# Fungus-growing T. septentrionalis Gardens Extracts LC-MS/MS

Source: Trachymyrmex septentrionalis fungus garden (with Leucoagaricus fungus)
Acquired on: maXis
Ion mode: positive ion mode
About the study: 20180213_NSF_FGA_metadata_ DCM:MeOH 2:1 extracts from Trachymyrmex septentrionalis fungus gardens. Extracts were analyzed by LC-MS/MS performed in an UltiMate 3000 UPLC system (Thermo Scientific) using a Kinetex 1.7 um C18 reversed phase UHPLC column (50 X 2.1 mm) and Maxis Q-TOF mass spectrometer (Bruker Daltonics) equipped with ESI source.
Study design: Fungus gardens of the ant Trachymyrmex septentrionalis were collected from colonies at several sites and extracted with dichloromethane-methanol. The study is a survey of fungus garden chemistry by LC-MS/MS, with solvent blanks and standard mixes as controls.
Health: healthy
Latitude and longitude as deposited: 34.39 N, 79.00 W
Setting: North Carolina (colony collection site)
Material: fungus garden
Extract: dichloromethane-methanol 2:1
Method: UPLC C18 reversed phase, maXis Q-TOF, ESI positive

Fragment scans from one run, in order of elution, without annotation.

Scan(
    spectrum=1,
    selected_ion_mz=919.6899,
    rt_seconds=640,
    MZ=[158.958, 176.065, 233.162, 251.048, 262.171, 293.024, 293.195, 294.085, 301.078, 312.266, 331.138, 448.213, 451.161, 462.349, 465.886, 517.329, 538.500, 605.092, 644.496, 712.956, 883.349, 885.689, 895.364, 915.896, 916.245, 916.639, 917.145, 917.686, 918.125, 919.703],
    intensity=[6, 6, 7, 8, 5, 5, 9, 6, 6, 7, 6, 10, 6, 8, 6, 5, 6, 6, 6, 10, 6, 5, 5, 6, 12, 9, 5, 13, 6, 100]
)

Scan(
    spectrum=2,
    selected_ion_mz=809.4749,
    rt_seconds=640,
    MZ=[161.134, 223.085, 325.139, 353.030, 362.260, 383.310, 432.410, 491.177, 565.200, 577.496, 578.475, 578.505, 619.382, 637.117, 639.514, 664.388, 669.004, 681.441, 704.098, 742.550, 743.853, 744.500, 746.668, 749.282, 752.412, 769.393, 770.950, 805.573, 806.491, 806.543, 807.366, 807.426, 807.471, 807.690, 809.465],
    intensity=[8, 6, 4, 4, 5, 3, 3, 5, 6, 12, 5, 5, 3, 5, 4, 5, 4, 3, 2, 3, 4, 5, 5, 5, 4, 3, 3, 9, 7, 3, 7, 3, 10, 3, 100]
)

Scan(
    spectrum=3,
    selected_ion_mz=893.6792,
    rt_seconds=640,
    MZ=[117.956, 188.016, 269.245, 326.864, 372.131, 495.256, 529.304, 534.461, 539.231, 590.391, 614.041, 692.234, 747.110, 758.430, 784.909, 788.500, 801.542, 811.456, 822.669, 825.352, 826.505, 827.896, 834.120, 844.050, 854.311, 890.651, 891.488],
    intensity=[57, 78, 64, 80, 53, 99, 76, 51, 100, 91, 99, 36, 49, 73, 37, 56, 63, 49, 46, 59, 33, 46, 37, 89, 61, 37, 64]
)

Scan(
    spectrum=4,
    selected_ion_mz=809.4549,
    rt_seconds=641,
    MZ=[152.108, 182.998, 224.038, 231.085, 234.102, 234.963, 255.060, 311.236, 359.052, 433.007, 490.296, 493.344, 509.439, 549.326, 556.958, 577.466, 577.566, 640.436, 671.412, 671.981, 675.318, 681.981, 685.342, 687.216, 721.686, 722.457, 724.332, 741.070, 746.582, 751.230, 766.990, 799.231, 806.745, 807.230, 807.440, 809.465],
    intensity=[3, 4, 4, 2, 2, 5, 8, 3, 2, 2, 2, 3, 3, 3, 2, 5, 4, 3, 4, 3, 3, 3, 4, 3, 3, 4, 5, 4, 3, 3, 3, 3, 2, 2, 4, 100]
)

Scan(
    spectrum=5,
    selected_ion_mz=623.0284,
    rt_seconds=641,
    MZ=[164.954, 175.129, 205.949, 245.968, 249.939, 287.182, 289.943, 291.931, 329.943, 331.950, 332.896, 352.958, 371.970, 372.143, 393.981, 414.969, 415.976, 429.346, 451.189, 455.987, 464.345, 476.001, 476.038, 477.993, 479.017, 479.064, 532.296, 539.928, 540.016, 558.020, 562.407, 567.181, 609.426, 620.370, 620.582, 623.026],
    intensity=[10, 12, 10, 12, 12, 10, 11, 11, 9, 20, 9, 10, 16, 14, 11, 15, 13, 9, 9, 22, 10, 14, 13, 31, 11, 9, 9, 15, 67, 37, 9, 9, 10, 10, 15, 100]
)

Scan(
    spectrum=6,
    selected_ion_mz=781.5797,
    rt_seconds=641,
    MZ=[126.062, 145.043, 159.053, 163.108, 173.139, 184.971, 190.160, 191.008, 210.872, 211.079, 227.089, 233.048, 253.185, 254.181, 265.218, 293.138, 293.248, 307.163, 320.139, 323.269, 342.153, 375.289, 489.333, 511.317, 577.464, 579.388, 602.432, 628.469, 670.826, 698.828, 707.024, 717.289, 717.516, 740.837, 779.595, 781.579],
    intensity=[12, 9, 14, 13, 11, 14, 12, 9, 10, 12, 12, 8, 9, 10, 10, 10, 11, 10, 12, 11, 10, 9, 10, 20, 14, 11, 9, 9, 9, 11, 10, 9, 10, 9, 47, 100]
)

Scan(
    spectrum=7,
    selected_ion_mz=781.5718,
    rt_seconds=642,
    MZ=[121.100, 161.103, 172.117, 187.080, 227.015, 259.238, 265.118, 267.215, 279.071, 299.129, 316.282, 364.254, 368.200, 373.221, 436.167, 499.166, 507.029, 509.319, 511.287, 511.316, 549.502, 555.456, 595.547, 603.311, 617.439, 671.435, 716.371, 742.994, 774.734, 776.310, 778.506, 778.588, 778.987, 779.585, 779.686, 781.582],
    intensity=[11, 16, 21, 14, 13, 14, 14, 16, 17, 20, 15, 17, 17, 13, 12, 10, 10, 22, 20, 37, 12, 12, 12, 12, 23, 12, 13, 15, 10, 14, 15, 11, 12, 99, 13, 100]
)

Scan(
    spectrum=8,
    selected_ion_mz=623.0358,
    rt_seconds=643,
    MZ=[105.065, 123.113, 125.993, 157.114, 229.921, 248.991, 270.986, 274.940, 277.032, 290.929, 292.019, 299.249, 310.139, 327.970, 331.967, 333.925, 333.963, 353.908, 393.942, 394.008, 413.966, 415.972, 455.974, 476.000, 477.994, 539.300, 539.934, 540.002, 541.020, 544.158, 558.007, 620.409, 621.280, 621.476, 621.507, 623.028],
    intensity=[16, 24, 12, 15, 14, 16, 16, 17, 13, 23, 13, 21, 24, 13, 14, 22, 13, 13, 14, 13, 13, 21, 18, 27, 52, 12, 24, 100, 13, 15, 32, 18, 24, 16, 17, 74]
)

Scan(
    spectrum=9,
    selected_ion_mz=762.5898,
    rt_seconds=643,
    MZ=[125.057, 152.106, 175.017, 205.981, 219.201, 221.762, 232.074, 240.168, 252.124, 308.156, 334.189, 336.178, 343.997, 372.266, 380.223, 384.230, 390.188, 407.181, 418.267, 419.272, 432.307, 440.370, 448.344, 474.313, 492.326, 492.408, 494.339, 605.432, 606.451, 650.444, 650.479, 652.460, 690.657, 691.638, 759.165, 762.588],
    intensity=[9, 10, 12, 8, 10, 11, 8, 14, 11, 15, 13, 8, 10, 10, 14, 8, 10, 9, 25, 10, 7, 12, 14, 10, 10, 9, 8, 7, 10, 13, 20, 13, 10, 13, 13, 100]
)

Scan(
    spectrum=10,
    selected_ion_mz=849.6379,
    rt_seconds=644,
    MZ=[105.069, 201.045, 220.165, 221.098, 226.951, 239.119, 251.141, 299.256, 314.135, 353.157, 362.224, 411.133, 423.121, 435.499, 465.236, 496.314, 511.239, 535.278, 549.572, 555.407, 564.404, 657.949, 661.322, 670.401, 683.409, 684.181, 701.014, 712.352, 744.413, 787.525, 788.545, 846.003, 846.647, 847.630, 847.700, 849.631],
    intensity=[5, 7, 7, 5, 8, 6, 5, 4, 5, 5, 4, 4, 5, 4, 8, 5, 4, 5, 5, 5, 6, 4, 5, 5, 6, 4, 5, 5, 4, 5, 4, 5, 5, 9, 4, 100]
)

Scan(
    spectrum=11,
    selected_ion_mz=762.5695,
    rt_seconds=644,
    MZ=[129.038, 207.124, 216.139, 245.064, 262.122, 263.151, 280.095, 280.140, 288.104, 290.080, 290.219, 319.216, 336.219, 337.182, 364.207, 376.289, 376.436, 387.182, 402.276, 414.245, 419.280, 450.352, 464.151, 483.251, 494.332, 496.345, 498.946, 538.352, 578.450, 604.419, 604.512, 650.442, 650.473, 651.467, 759.419, 759.605],
    intensity=[35, 33, 57, 34, 30, 36, 28, 37, 38, 34, 36, 53, 33, 27, 29, 37, 47, 38, 33, 37, 37, 43, 30, 31, 81, 27, 27, 32, 41, 29, 33, 49, 96, 100, 34, 29]
)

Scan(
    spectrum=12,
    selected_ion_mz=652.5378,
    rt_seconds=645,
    MZ=[171.108, 215.012, 215.039, 215.065, 216.050, 271.069, 271.108, 272.118, 289.126, 298.226, 341.199, 411.247, 466.377, 488.160, 488.308, 549.319, 551.420, 587.481, 588.465, 591.556, 607.490, 613.344, 613.487, 614.175],
    intensity=[11, 12, 19, 23, 9, 9, 100, 17, 13, 11, 10, 16, 9, 15, 9, 7, 9, 17, 8, 5, 10, 6, 7, 7]
)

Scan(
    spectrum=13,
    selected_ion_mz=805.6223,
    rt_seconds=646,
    MZ=[166.126, 177.043, 217.132, 232.024, 285.039, 307.278, 406.239, 418.261, 431.078, 440.865, 479.233, 559.247, 577.420, 579.111, 579.355, 605.385, 617.122, 646.212, 653.434, 676.923, 683.398, 683.520, 684.449, 699.528, 721.386, 722.043, 738.093, 743.570, 765.478, 787.454, 788.469, 789.487, 803.143, 803.560, 803.602, 803.867],
    intensity=[97, 57, 69, 51, 28, 42, 79, 47, 39, 53, 76, 45, 25, 46, 78, 37, 51, 42, 58, 64, 97, 31, 27, 41, 42, 66, 53, 47, 30, 100, 47, 45, 36, 43, 33, 59]
)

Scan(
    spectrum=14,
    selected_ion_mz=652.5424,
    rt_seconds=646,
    MZ=[117.957, 215.009, 215.046, 216.042, 271.052, 271.102, 272.107, 273.139, 280.213, 312.126, 327.159, 354.205, 354.266, 385.204, 411.254, 466.000, 525.286, 528.259, 565.234, 578.491, 587.455, 588.466, 606.440, 632.609],
    intensity=[9, 7, 54, 14, 5, 100, 32, 6, 10, 7, 7, 4, 7, 7, 7, 7, 4, 5, 6, 7, 47, 15, 6, 6]
)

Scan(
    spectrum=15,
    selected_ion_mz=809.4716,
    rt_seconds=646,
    MZ=[105.061, 156.981, 217.033, 221.073, 281.131, 298.057, 343.132, 390.269, 397.287, 542.790, 580.330, 587.374, 612.004, 626.524, 639.364, 651.523, 656.382, 682.378, 684.401, 684.549, 723.346, 725.375, 727.376, 727.999, 784.928, 802.019, 805.364, 805.603, 805.690, 806.479, 806.606, 807.056, 807.258, 807.611],
    intensity=[21, 20, 9, 10, 11, 8, 9, 9, 11, 8, 8, 10, 13, 11, 8, 8, 15, 8, 8, 8, 7, 9, 9, 11, 16, 10, 8, 73, 7, 11, 100, 8, 14, 35]
)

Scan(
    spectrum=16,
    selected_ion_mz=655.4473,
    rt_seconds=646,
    MZ=[205.129, 215.052, 229.052, 252.976, 263.037, 271.102, 272.116, 273.119, 289.120, 313.207, 360.286, 387.240, 413.262, 413.289, 430.284, 465.102, 467.328, 483.274, 492.988, 499.459, 571.434, 573.059, 581.417, 586.577, 587.327, 587.462, 587.537, 588.424, 588.465, 588.555, 589.491, 590.509, 613.420, 617.493, 653.529, 655.453],
    intensity=[8, 45, 8, 7, 7, 73, 19, 10, 20, 6, 8, 11, 9, 7, 5, 4, 5, 6, 7, 9, 8, 5, 5, 7, 6, 100, 7, 10, 39, 5, 9, 6, 5, 6, 8, 7]
)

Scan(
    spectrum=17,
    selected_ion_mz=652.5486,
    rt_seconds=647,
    MZ=[117.071, 141.163, 189.022, 214.956, 215.046, 216.050, 230.161, 245.083, 271.055, 271.108, 272.111, 273.120, 286.212, 289.109, 315.221, 327.067, 327.092, 327.162, 349.214, 360.972, 411.279, 424.028, 450.318, 468.332, 481.195, 488.178, 519.065, 535.995, 572.238, 586.551, 587.306, 587.465, 587.598, 588.465, 607.256, 613.466],
    intensity=[19, 5, 6, 10, 52, 25, 5, 13, 7, 95, 18, 6, 5, 9, 8, 8, 7, 8, 9, 8, 12, 10, 6, 6, 6, 8, 11, 6, 5, 5, 4, 100, 7, 67, 6, 10]
)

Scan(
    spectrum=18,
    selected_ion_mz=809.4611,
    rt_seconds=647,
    MZ=[121.100, 164.114, 176.067, 189.169, 195.099, 207.149, 207.254, 301.216, 308.974, 381.122, 403.012, 416.233, 479.318, 653.341, 673.095, 678.448, 684.431, 724.366, 725.341, 733.147, 746.521, 765.486, 777.011, 788.524, 794.498, 805.370, 805.492, 805.612, 805.969, 806.482, 806.638, 806.826, 807.172, 807.355, 807.638, 809.473],
    intensity=[1, 1, 1, 1, 1, 1, 1, 1, 1, 1, 1, 1, 1, 1, 1, 1, 1, 2, 1, 1, 1, 1, 1, 1, 1, 1, 1, 14, 1, 1, 11, 1, 1, 1, 7, 100]
)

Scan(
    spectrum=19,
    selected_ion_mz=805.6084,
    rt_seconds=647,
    MZ=[105.069, 241.101, 245.038, 246.970, 283.267, 284.272, 299.207, 308.194, 343.195, 368.155, 384.107, 449.203, 468.036, 509.271, 557.244, 587.437, 641.929, 683.236, 683.359, 683.419, 684.427, 695.979, 710.424, 729.365, 730.940, 735.508, 738.369, 739.147, 765.483, 773.489, 787.490, 788.461, 789.460, 802.860, 803.444, 803.567],
    intensity=[56, 41, 53, 31, 38, 31, 35, 62, 42, 41, 57, 40, 43, 49, 38, 40, 61, 60, 100, 42, 68, 73, 61, 33, 36, 35, 71, 35, 38, 39, 46, 96, 31, 55, 34, 31]
)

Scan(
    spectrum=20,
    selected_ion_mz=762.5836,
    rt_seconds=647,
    MZ=[175.120, 179.027, 185.096, 191.137, 196.069, 208.048, 219.090, 255.110, 260.271, 278.150, 288.124, 317.195, 334.134, 371.235, 380.206, 381.199, 388.275, 409.196, 451.064, 494.372, 495.371, 521.366, 538.349, 595.370, 607.458, 609.551, 614.648, 617.418, 632.476, 650.376, 650.458, 650.511, 651.445, 652.463, 662.406, 760.551],
    intensity=[28, 32, 30, 34, 33, 30, 29, 29, 44, 39, 49, 34, 29, 36, 52, 38, 29, 28, 39, 36, 34, 34, 100, 28, 40, 29, 32, 31, 38, 34, 76, 28, 52, 53, 30, 29]
)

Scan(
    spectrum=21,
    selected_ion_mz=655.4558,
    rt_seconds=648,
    MZ=[135.119, 137.128, 167.990, 215.046, 216.057, 223.061, 237.112, 268.929, 271.109, 272.110, 289.125, 293.208, 298.202, 327.167, 354.208, 368.174, 370.996, 411.269, 412.272, 558.259, 587.462, 588.468, 589.421, 589.468, 589.535, 590.434, 591.736, 607.489, 614.433, 622.005, 652.371, 652.529, 652.671, 653.035, 653.428, 653.589],
    intensity=[9, 7, 9, 48, 11, 6, 8, 9, 89, 18, 6, 6, 10, 16, 7, 7, 5, 7, 8, 6, 100, 36, 10, 41, 6, 5, 5, 7, 5, 6, 6, 7, 7, 8, 6, 6]
)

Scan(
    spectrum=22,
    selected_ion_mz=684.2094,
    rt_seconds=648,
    MZ=[95.092, 147.065, 207.031, 221.088, 223.071, 225.038, 239.094, 282.051, 285.007, 286.008, 299.074, 303.012, 323.125, 326.966, 341.018, 342.014, 343.017, 344.988, 351.200, 355.049, 355.082, 356.069, 357.062, 359.022, 360.030, 373.096, 400.993, 415.025, 418.986, 429.076, 430.071, 430.100, 431.092, 491.477, 524.323, 602.040],
    intensity=[15, 15, 16, 30, 16, 30, 45, 19, 56, 22, 18, 16, 22, 14, 76, 23, 20, 18, 14, 37, 52, 52, 26, 100, 34, 15, 21, 15, 22, 42, 13, 20, 27, 14, 17, 14]
)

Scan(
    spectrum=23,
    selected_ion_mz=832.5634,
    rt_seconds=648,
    MZ=[149.038, 150.050, 151.043, 173.073, 193.067, 207.053, 221.072, 239.081, 239.108, 267.070, 283.093, 285.097, 299.050, 343.017, 355.061, 362.000, 512.211, 557.257, 559.340, 583.283, 593.068, 661.365, 674.038, 683.383, 684.411, 685.410, 709.415, 709.457, 773.562, 787.471, 788.482, 789.403, 789.497, 797.923, 829.161, 829.626],
    intensity=[26, 18, 16, 14, 23, 19, 15, 25, 14, 28, 17, 47, 27, 14, 47, 14, 19, 14, 14, 18, 15, 16, 14, 46, 39, 18, 19, 23, 25, 100, 43, 16, 31, 19, 14, 20]
)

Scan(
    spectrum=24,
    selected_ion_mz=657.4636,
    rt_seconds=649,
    MZ=[217.062, 266.169, 271.099, 272.108, 287.175, 315.189, 347.176, 348.257, 415.237, 443.371, 515.623, 525.284, 544.195, 587.401, 587.464, 588.377, 588.461, 589.242, 589.322, 589.478, 590.235, 590.411, 590.480, 591.486, 591.504, 593.485, 610.484, 638.594, 653.726, 655.436, 655.595],
    intensity=[7, 5, 5, 5, 5, 8, 5, 6, 5, 5, 5, 6, 6, 8, 26, 4, 9, 10, 10, 100, 5, 13, 57, 12, 12, 6, 6, 5, 4, 4, 5]
)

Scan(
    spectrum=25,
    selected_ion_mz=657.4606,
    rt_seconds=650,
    MZ=[253.186, 271.102, 589.481, 590.481, 591.486],
    intensity=[4, 4, 100, 40, 12]
)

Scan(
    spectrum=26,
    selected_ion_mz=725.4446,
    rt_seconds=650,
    MZ=[125.069, 144.068, 156.986, 162.023, 169.083, 196.069, 201.054, 245.085, 258.089, 296.213, 301.181, 352.246, 391.356, 393.250, 415.210, 474.407, 505.315, 523.274, 537.299, 569.533, 589.372, 589.459, 590.478, 591.276, 592.439, 593.389, 665.461, 683.399, 685.434, 686.443, 699.445, 704.603, 709.445, 721.810, 723.274, 723.399],
    intensity=[15, 13, 15, 12, 12, 12, 13, 14, 10, 11, 12, 8, 10, 12, 9, 10, 13, 11, 8, 8, 9, 100, 14, 9, 9, 12, 12, 12, 34, 15, 21, 8, 7, 12, 13, 9]
)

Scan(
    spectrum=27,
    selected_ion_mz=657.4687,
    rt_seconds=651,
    MZ=[117.961, 217.039, 271.109, 289.111, 318.233, 353.242, 465.356, 466.374, 467.435, 571.988, 589.471, 590.428, 590.484, 591.470, 639.725],
    intensity=[6, 5, 9, 4, 5, 4, 11, 5, 4, 4, 100, 6, 35, 19, 4]
)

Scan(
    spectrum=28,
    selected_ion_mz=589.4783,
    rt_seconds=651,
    MZ=[110.059, 161.130, 243.089, 275.879, 281.173, 466.373, 468.284, 497.195, 528.516, 587.190, 587.520],
    intensity=[69, 100, 47, 32, 71, 55, 42, 30, 38, 46, 49]
)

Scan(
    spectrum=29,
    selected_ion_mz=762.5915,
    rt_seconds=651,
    MZ=[101.074, 115.085, 133.072, 135.109, 164.987, 175.130, 178.092, 178.921, 184.108, 200.997, 235.129, 278.129, 303.191, 306.129, 334.090, 334.193, 344.168, 352.132, 363.177, 381.238, 400.264, 418.241, 419.244, 447.327, 488.327, 493.295, 538.337, 539.292, 539.343, 589.474, 604.497, 650.457, 650.539, 661.538, 725.992, 760.346],
    intensity=[38, 33, 28, 35, 32, 27, 33, 38, 42, 38, 36, 25, 42, 43, 33, 36, 30, 34, 33, 25, 49, 40, 33, 34, 25, 30, 88, 29, 36, 27, 36, 100, 27, 35, 26, 32]
)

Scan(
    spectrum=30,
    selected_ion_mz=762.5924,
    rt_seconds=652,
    MZ=[115.104, 128.049, 157.104, 202.140, 231.021, 240.163, 261.264, 306.135, 336.140, 350.270, 352.143, 363.198, 370.118, 380.224, 392.281, 408.208, 427.220, 436.280, 449.234, 492.297, 492.348, 505.411, 505.968, 530.411, 548.389, 549.461, 591.484, 606.460, 633.436, 650.393, 650.469, 651.473, 706.203, 760.577, 760.621, 762.600],
    intensity=[10, 9, 8, 6, 10, 9, 9, 6, 7, 7, 11, 10, 8, 7, 7, 14, 7, 7, 7, 7, 7, 7, 6, 11, 7, 7, 7, 12, 6, 9, 27, 7, 8, 8, 6, 100]
)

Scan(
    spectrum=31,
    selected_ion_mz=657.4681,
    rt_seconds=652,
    MZ=[112.111, 147.953, 176.987, 199.151, 287.198, 288.184, 294.171, 313.228, 315.225, 394.253, 411.100, 465.366, 466.380, 467.362, 486.206, 588.482, 589.483, 589.612, 590.486, 591.486, 616.434, 617.522, 655.455],
    intensity=[6, 8, 6, 5, 10, 6, 4, 5, 6, 5, 4, 19, 7, 4, 6, 5, 100, 6, 35, 11, 4, 4, 5]
)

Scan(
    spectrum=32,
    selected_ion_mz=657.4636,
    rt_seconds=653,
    MZ=[201.032, 216.077, 272.105, 279.148, 287.192, 288.233, 325.259, 375.089, 375.253, 405.316, 465.339, 466.429, 589.471, 589.572, 590.142, 590.434, 590.489, 591.484, 592.493, 618.335],
    intensity=[9, 7, 6, 6, 12, 7, 6, 7, 6, 5, 11, 5, 100, 8, 4, 13, 46, 47, 22, 4]
)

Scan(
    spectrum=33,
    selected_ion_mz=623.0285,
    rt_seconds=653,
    MZ=[208.187, 267.933, 268.982, 269.929, 271.895, 289.945, 290.917, 311.942, 331.946, 351.951, 352.982, 371.970, 391.983, 393.971, 394.185, 395.966, 411.976, 413.971, 415.980, 416.948, 455.984, 474.418, 475.995, 477.013, 477.986, 478.974, 518.919, 540.015, 540.992, 557.985, 558.021, 559.024, 559.081, 602.393, 620.353, 623.037],
    intensity=[12, 8, 19, 8, 9, 29, 17, 10, 14, 9, 10, 9, 9, 16, 9, 9, 11, 21, 14, 14, 16, 9, 28, 8, 52, 9, 8, 57, 10, 16, 23, 21, 13, 10, 10, 100]
)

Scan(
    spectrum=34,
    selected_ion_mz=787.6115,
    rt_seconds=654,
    MZ=[95.092, 115.076, 192.032, 220.021, 250.011, 301.213, 307.255, 311.281, 370.119, 406.146, 431.158, 479.233, 505.366, 520.189, 543.347, 557.280, 571.159, 576.387, 580.371, 590.493, 605.354, 617.435, 618.394, 634.303, 672.471, 683.428, 684.321, 725.552, 730.875, 784.150, 785.354, 785.424, 785.539, 785.605, 787.612],
    intensity=[3, 2, 2, 1, 2, 2, 2, 2, 1, 1, 1, 1, 2, 1, 1, 2, 1, 2, 1, 2, 1, 2, 3, 2, 1, 1, 2, 1, 2, 3, 1, 1, 1, 2, 100]
)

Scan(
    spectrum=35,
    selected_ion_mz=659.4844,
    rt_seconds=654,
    MZ=[117.967, 123.131, 166.158, 201.023, 205.017, 232.109, 309.268, 336.147, 373.025, 396.169, 440.245, 490.985, 495.305, 514.867, 526.255, 551.507, 589.379, 589.476, 590.395, 590.490, 591.273, 591.401, 591.493, 592.254, 592.381, 592.439, 592.483, 592.568, 593.420, 593.549, 641.537, 656.490, 657.070, 657.483],
    intensity=[12, 12, 10, 11, 6, 9, 6, 8, 7, 11, 7, 18, 8, 4, 10, 10, 8, 24, 11, 12, 8, 40, 100, 9, 5, 31, 48, 13, 4, 7, 11, 6, 4, 6]
)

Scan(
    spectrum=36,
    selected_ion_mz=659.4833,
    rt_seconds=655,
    MZ=[155.137, 167.073, 167.989, 239.121, 244.189, 287.193, 292.288, 299.237, 397.158, 402.298, 494.436, 580.440, 582.578, 589.457, 589.496, 590.459, 591.399, 591.479, 592.116, 592.173, 592.263, 592.497, 593.498, 599.343, 626.114, 657.597],
    intensity=[6, 16, 10, 9, 8, 9, 8, 6, 9, 9, 6, 8, 6, 18, 16, 6, 8, 100, 5, 4, 11, 60, 11, 5, 6, 6]
)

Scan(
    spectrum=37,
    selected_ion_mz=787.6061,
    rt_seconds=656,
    MZ=[123.089, 132.069, 191.056, 220.980, 225.041, 247.201, 267.019, 294.223, 446.200, 479.233, 517.389, 558.283, 566.832, 579.351, 618.359, 618.867, 633.351, 665.434, 683.417, 744.458, 784.509, 785.157, 785.516, 785.586, 785.670, 785.903, 786.023, 787.601],
    intensity=[1, 1, 1, 1, 1, 1, 2, 1, 1, 1, 1, 1, 1, 2, 1, 1, 1, 1, 1, 1, 1, 2, 2, 1, 1, 1, 1, 100]
)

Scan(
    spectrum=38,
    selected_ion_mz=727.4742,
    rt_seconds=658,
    MZ=[137.060, 194.996, 221.000, 239.065, 247.200, 291.238, 312.305, 327.140, 354.088, 397.269, 397.472, 424.374, 454.225, 545.703, 578.240, 583.957, 587.483, 589.471, 589.542, 590.478, 591.449, 591.499, 592.518, 593.515, 611.477, 655.259, 660.383, 683.972, 685.437, 686.419, 687.457, 706.160, 706.496, 725.050, 725.186, 725.591],
    intensity=[7, 10, 6, 8, 5, 7, 7, 6, 10, 6, 6, 6, 5, 10, 9, 8, 10, 37, 12, 9, 10, 100, 19, 7, 6, 8, 7, 9, 30, 23, 20, 10, 9, 7, 7, 10]
)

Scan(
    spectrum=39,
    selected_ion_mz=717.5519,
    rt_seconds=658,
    MZ=[125.093, 147.038, 164.104, 179.974, 221.183, 338.180, 449.073, 467.233, 588.476, 590.451, 591.472, 592.520, 593.530, 625.394, 647.561, 652.462, 669.583, 678.409, 702.553, 702.605, 715.487, 715.834, 717.551],
    intensity=[15, 11, 17, 6, 13, 10, 9, 11, 10, 9, 14, 12, 6, 7, 11, 7, 8, 10, 6, 8, 8, 10, 100]
)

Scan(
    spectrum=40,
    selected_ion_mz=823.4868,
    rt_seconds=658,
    MZ=[107.080, 187.009, 374.180, 448.142, 476.405, 527.259, 530.311, 564.994, 568.315, 582.084, 587.445, 588.493, 590.474, 591.463, 591.503, 592.477, 592.507, 600.216, 600.334, 655.332, 657.294, 731.408, 735.472, 749.686, 755.546, 775.479, 779.052, 811.527, 819.660, 819.813, 821.447, 821.517, 823.496],
    intensity=[13, 9, 6, 7, 7, 7, 6, 9, 9, 6, 8, 8, 6, 5, 11, 4, 6, 9, 7, 10, 8, 14, 6, 5, 7, 7, 9, 8, 4, 6, 8, 5, 100]
)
